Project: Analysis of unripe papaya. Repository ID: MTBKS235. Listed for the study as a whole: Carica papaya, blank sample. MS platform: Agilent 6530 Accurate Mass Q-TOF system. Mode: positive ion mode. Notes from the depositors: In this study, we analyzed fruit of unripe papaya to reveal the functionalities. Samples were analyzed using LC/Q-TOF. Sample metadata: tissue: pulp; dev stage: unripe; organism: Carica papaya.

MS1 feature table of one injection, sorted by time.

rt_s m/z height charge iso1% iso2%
204 125.986 3.1e3 - - -
204 149.952 2.4e3 - - -
204 182.975 1.4e3 - - -
205 122.963 2.0e3 - - -
206 130.963 1.6e3 - - -
206 145.048 1.6e3 - - -
206 85.028 1.3e3 - - -
206 180.088 1.6e3 - - -
207 122.964 2.4e3 - - -
207 128.954 1.3e3 - - -
207 143.002 2.1e3 - - -
207 182.980 1.3e3 - - -
208 146.079 1.3e3 - - -
208 180.086 1.9e3 - - -
209 129.019 1.3e3 - - -
209 198.097 1.8e3 - - -
210 146.081 1.6e3 - - -
210 112.006 2.2e3 - - -
212 122.964 2.3e3 - - -
212 182.980 1.8e3 - - -
212 203.054 1.4e3 - - -
212 143.000 2.3e3 - - -
213 198.096 1.5e3 - - -
214 128.025 1.4e3 - - -
216 203.052 1.8e3 - - -
216 182.977 1.6e3 - - -
218 149.952 2.8e3 - - -
218 125.986 3.4e3 - - -
219 151.949 2.0e3 - - -
221 202.998 1.4e3 - - -
222 128.955 1.3e3 - - -
223 198.096 1.5e3 - - -
223 128.951 1.4e3 - - -
224 158.001 2.4e3 - - -
226 203.050 1.4e3 - - -
226 182.978 1.4e3 - - -
227 140.954 1.3e3 - - -
228 198.096 1.5e3 - - -
229 182.981 1.4e3 - - -
230 252.125 1.6e3 - - -
231 151.949 1.6e3 - - -
231 271.137 1.4e3 - - -
232 130.085 1.6e3 - - -
232 182.978 1.5e3 - - -
233 272.183 2.2e3 - - -
233 153.032 1.4e3 - - -
233 153.949 1.3e3 - - -
233 96.961 1.7e3 - - -
235 271.135 1.4e3 - - -
236 182.980 1.6e3 - - -
236 152.037 1.3e3 - - -
237 130.966 1.9e3 - - -
237 143.002 2.6e3 - - -
244 152.037 1.3e3 - - -
244 203.050 1.5e3 - - -
247 143.003 2.2e3 - - -
248 130.086 1.8e3 - - -
249 143.000 2.5e3 - - -
249 203.051 1.5e3 - - -
250 270.132 3.6e3 - - -
250 182.979 2.1e3 - - -
250 180.084 1.4e3 - - -
251 84.960 3.7e3 - - -
253 128.952 1.5e3 - - -
253 128.026 1.4e3 - - -
254 158.002 2.4e3 - - -
254 182.980 1.7e3 - - -
254 152.036 1.5e3 - - -
254 180.137 1.8e3 - - -
256 130.085 1.8e3 - - -
256 228.158 1.9e3 - - -
256 175.975 1.3e3 - - -
256 143.002 2.4e3 - - -
257 128.023 1.3e3 - - -
257 223.989 1.3e3 - - -
258 130.964 1.6e3 - - -
259 140.955 1.3e3 - - -
261 130.086 1.6e3 - - -
264 303.071 1.3e3 - - -
264 270.134 2.7e3 - - -
264 203.051 1.7e3 - - -
266 182.979 1.4e3 - - -
266 125.986 3.8e3 - - -
267 303.073 1.4e3 - - -
268 145.048 1.4e3 - - -
269 198.097 1.4e3 - - -
269 270.134 2.8e3 - - -
271 145.049 2.6e3 - - -
271 223.987 1.4e3 - - -
271 129.021 1.3e3 - - -
271 122.964 2.3e3 - - -
272 130.966 2.0e3 - - -
272 128.026 1.4e3 - - -
272 153.033 1.4e3 - - -
273 152.037 1.3e3 - - -
273 182.981 1.5e3 - - -
273 175.976 1.3e3 - - -
274 228.159 2.5e3 - - -
274 128.952 1.5e3 - - -
275 151.950 2.0e3 - - -
